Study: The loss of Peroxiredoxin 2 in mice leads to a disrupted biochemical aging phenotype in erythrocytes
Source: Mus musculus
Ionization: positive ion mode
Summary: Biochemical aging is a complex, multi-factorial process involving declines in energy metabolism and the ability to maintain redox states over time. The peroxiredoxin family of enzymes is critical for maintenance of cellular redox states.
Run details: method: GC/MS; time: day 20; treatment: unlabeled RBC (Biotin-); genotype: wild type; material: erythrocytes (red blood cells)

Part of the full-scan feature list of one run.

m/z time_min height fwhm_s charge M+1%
206.4 16.20 3.2e5 1 - -
280.5 16.20 2.6e5 2 - -
265.1 16.20 1.6e5 2 - -
431.1 16.20 7.9e4 1 - -
253.1 16.21 9.1e4 3 - -
77.1 16.21 6.9e4 2 - -
190.6 16.21 1.7e5 1 - -
177.0 16.21 8.2e4 5 - -
204.4 16.22 1.4e5 2 - -
146.0 16.22 9.2e4 4 - -
134.1 16.22 8.6e4 4 - -
269.1 16.22 1.0e5 4 1 26
503.4 16.22 8.6e4 2 - -
149.1 16.23 9.5e4 2 - -
146.5 16.23 1.7e5 2 - -
96.7 16.23 8.5e4 1 1 14
132.1 16.23 7.6e4 3 - -
165.1 16.23 6.9e4 3 - -
72.2 16.24 1.8e5 2 - -
189.4 16.24 7.1e4 2 - -
221.2 16.24 1.8e5 10 - -
119.1 16.24 9.8e4 2 - -
401.0 16.24 8.3e4 6 - -
339.4 16.24 6.6e4 2 - -
429.8 16.24 9.6e4 5 - -
71.6 16.24 8.6e4 1 - -
489.3 16.24 7.1e4 2 - -
137.2 16.25 8.6e4 2 - -
268.0 16.25 7.6e4 2 - -
249.1 16.26 9.8e4 3 - -
118.3 16.26 8.4e4 3 - -
251.1 16.26 1.1e5 6 - -
340.5 16.26 1.3e5 2 - -
280.3 16.27 1.5e5 3 - -
340.0 16.27 8.1e4 2 - -
132.7 16.28 1.4e5 2 - -
327.0 16.29 1.8e5 5 1 36
205.0 16.29 1.7e5 3 - -
279.7 16.29 8.1e4 3 - -
222.2 16.29 6.9e4 4 - -
